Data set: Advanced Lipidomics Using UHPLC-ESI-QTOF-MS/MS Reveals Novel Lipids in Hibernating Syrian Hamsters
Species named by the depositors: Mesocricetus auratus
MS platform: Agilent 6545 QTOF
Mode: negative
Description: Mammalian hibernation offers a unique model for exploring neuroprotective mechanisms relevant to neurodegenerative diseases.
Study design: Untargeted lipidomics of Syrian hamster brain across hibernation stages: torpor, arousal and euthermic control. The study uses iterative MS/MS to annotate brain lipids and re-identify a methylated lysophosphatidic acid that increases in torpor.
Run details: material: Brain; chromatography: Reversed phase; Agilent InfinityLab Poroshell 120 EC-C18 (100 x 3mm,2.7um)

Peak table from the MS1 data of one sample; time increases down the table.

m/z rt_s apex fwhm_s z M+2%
895.702 740 1.7e3 5 1 -
702.613 740 1.6e3 6 1 -
780.635 740 1.5e3 6 1 -
666.637 740 1.3e3 4 - -
652.617 740 1.2e3 4 - -
240.969 740 9.4e2 53 - -
633.014 740 6.7e2 10 - -
288.994 740 5.0e2 10 - -
731.620 740 4.7e2 9 - -
810.582 740 4.7e2 56 - -
842.708 741 3.4e3 4 1 -
1012.772 741 2.6e3 3 1 -
878.685 741 1.4e3 4 - -
981.771 741 1.3e3 4 1 -
421.202 741 8.0e2 84 - -
759.645 741 6.4e2 8 - -
298.156 741 4.5e2 28 - -
810.637 742 3.2e3 5 1 -
866.623 742 2.6e3 5 1 -
890.687 742 1.9e3 4 - -
758.605 742 1.8e3 5 1 -
875.719 742 1.7e3 5 1 -
948.626 742 1.5e3 5 1 -
1008.796 742 1.4e3 4 - -
914.728 742 1.4e3 3 - -
917.703 742 1.0e3 3 - -
957.723 742 7.4e2 8 - -
621.582 742 7.3e2 12 - -
667.587 742 6.4e2 8 - -
892.636 742 6.3e2 4 - -
675.542 742 4.6e2 56 - -
639.557 743 1.7e3 4 1 -
641.529 743 1.5e3 5 1 43
1016.803 743 7.7e2 5 - -
809.580 743 5.5e2 58 - -
472.002 743 4.6e2 7 - -
353.201 743 4.6e2 10 - -
829.584 744 2.2e3 54 - -
667.545 744 1.2e3 4 1 -
322.967 744 5.2e2 18 - -
331.036 744 4.9e2 10 - -
141.053 744 4.6e2 13 - -
626.587 745 2.7e3 4 - -
309.279 745 8.8e2 6 - -
659.538 746 2.1e3 4 1 50
482.298 746 1.1e3 41 - -
1014.785 746 7.3e2 10 1 -
143.021 746 5.1e2 26 - -
948.592 746 4.8e2 9 - -
466.308 746 4.7e2 29 - -
483.308 746 4.3e2 9 - -
717.587 747 3.6e3 141 1 -
692.654 747 1.8e3 5 - -
652.606 747 8.2e2 10 - -
699.625 747 7.2e2 4 - -
909.650 747 4.6e2 20 - -
966.788 748 3.3e3 5 1 -
696.649 748 3.1e3 6 1 -
964.772 748 2.1e3 4 1 -
938.758 748 1.9e3 4 1 -
737.638 748 1.5e3 4 - -
789.627 748 5.8e2 130 - -
720.590 748 5.5e2 19 - -
889.698 748 5.5e2 52 - -
742.647 748 4.7e2 9 - -
762.623 749 3.6e3 4 1 -
740.676 749 2.3e3 5 1 -
885.702 749 1.9e3 4 1 -
455.278 749 1.6e3 83 - -
990.787 749 1.4e3 5 1 -
746.641 749 1.2e3 5 1 -
857.726 749 1.0e3 3 - -
743.650 749 8.5e2 7 - -
738.654 749 8.1e2 5 - -
798.638 749 7.4e2 5 - -
766.691 749 6.2e2 6 - -
824.657 749 5.3e2 10 - -
770.683 749 5.0e2 7 - -
678.640 749 4.8e2 12 - -
859.687 750 2.4e3 4 1 -
862.661 750 1.0e3 4 1 -
828.647 750 8.4e2 4 - -
773.660 750 7.5e2 6 1 -
910.652 750 6.8e2 11 - -
470.278 751 1.5e3 96 - -
1115.804 751 6.8e2 6 - -
205.159 751 5.5e2 114 - -
461.334 751 4.5e2 4 - -
635.597 751 4.3e2 16 - -
239.067 752 1.5e3 365 - -
983.013 752 1.4e3 33 - -
389.275 752 1.1e3 4 - -
679.586 752 5.6e2 7 - -
705.603 752 4.7e2 4 - -
1008.799 753 1.7e3 5 1 38
872.636 753 5.9e2 46 - -
624.561 753 4.6e2 16 - -
1040.804 754 1.5e3 4 1 36
199.006 754 4.4e2 8 - -
723.613 756 2.0e3 6 1 -
930.714 756 7.9e2 7 1 -
713.641 757 1.5e3 7 1 -
551.009 757 1.2e3 9 - -
807.670 757 1.1e3 13 1 31
780.706 757 1.1e3 6 - -
686.619 757 8.5e2 4 - -
756.664 757 5.8e2 6 - -
338.239 757 4.7e2 35 - -
265.147 758 1.8e3 356 - -
760.657 758 6.3e2 6 - -
1006.825 758 5.5e2 8 - -
120.040 758 5.1e2 24 - -
764.637 758 4.6e2 4 - -
754.691 759 3.3e3 6 1 13
722.666 759 1.9e3 4 1 -
1016.804 759 1.6e3 10 1 -
757.667 759 1.2e3 6 - -
171.066 759 1.0e3 14 - -
758.670 759 9.7e2 4 - -
680.654 759 9.4e2 6 - -
812.653 759 8.9e2 5 1 -
483.304 759 5.4e2 55 - -
131.034 760 6.6e2 63 - -
692.655 760 5.5e2 5 - -
456.280 761 5.2e2 114 - -
309.278 761 5.0e2 5 - -
992.804 762 3.2e3 5 1 -
719.618 762 3.0e3 6 1 16
994.818 762 2.3e3 4 1 -
669.559 762 1.8e3 6 1 -
1020.835 762 1.7e3 4 1 -
1018.818 762 1.2e3 5 1 -
185.154 762 7.4e2 130 - -
457.276 763 8.0e2 80 - -
821.686 763 7.7e2 17 - -
763.645 764 1.7e3 5 1 -
713.586 764 1.2e3 5 - -
687.569 764 7.0e2 4 - -
471.280 764 7.0e2 106 - -
715.585 764 5.1e2 5 - -
583.244 764 5.1e2 138 - -
693.971 764 4.7e2 6 - -
711.615 765 2.6e3 5 1 -
751.568 765 1.4e3 75 - -
118.041 765 4.9e2 19 - -
238.074 765 4.8e2 40 - -
1427.994 766 1.0e3 4 - -
242.176 766 5.0e2 30 - -
768.707 767 2.1e3 7 1 -
724.681 767 1.6e3 7 1 -
774.673 767 9.2e2 6 - -
1062.017 767 7.1e2 117 - -
822.688 767 6.1e2 18 - -
798.717 767 5.1e2 7 - -
582.370 767 4.6e2 32 - -
397.225 767 4.3e2 24 - -
270.252 767 4.3e2 14 - -
694.671 768 1.7e3 6 1 -
890.701 768 1.5e3 5 1 -
1010.815 768 1.5e3 4 - -
736.681 768 1.2e3 5 - -
801.694 768 8.0e2 5 - -
771.681 768 7.3e2 7 - -
341.199 768 5.6e2 81 - -
744.662 768 5.6e2 5 - -
305.057 768 5.0e2 22 - -
720.589 768 4.4e2 56 - -
551.027 769 1.4e3 35 - -
1044.835 769 5.3e2 6 - -
445.255 770 5.5e2 23 - -
355.284 770 4.4e2 41 - -
752.570 771 9.1e2 83 - -
139.006 771 5.0e2 33 - -
707.619 771 4.8e2 4 - -
61.989 772 3.4e3 180 - -
633.017 772 1.0e3 39 - -
1060.875 772 6.3e2 6 - -
691.001 772 5.5e2 34 - -
1008.841 772 5.1e2 8 - -
306.995 772 4.5e2 13 - -
1034.858 773 9.1e2 10 1 -
753.566 773 8.9e2 85 - -
816.959 773 5.9e2 20 - -
591.020 773 4.4e2 14 - -
751.644 775 1.1e3 6 1 -
719.589 775 1.0e3 91 - -
443.258 775 6.8e2 53 - -
470.301 775 5.9e2 14 - -
725.628 775 5.5e2 5 - -
808.738 776 1.0e3 5 - -
87.045 776 6.3e2 13 - -
1048.866 776 4.9e2 4 - -
882.984 776 4.5e2 18 - -
738.697 777 3.3e3 6 1 23
1020.834 777 1.8e3 5 1 -
741.673 777 6.9e2 8 - -
835.701 777 6.6e2 23 - -
353.203 777 4.8e2 57 - -
373.201 777 4.7e2 29 - -
782.723 778 3.7e3 6 1 18
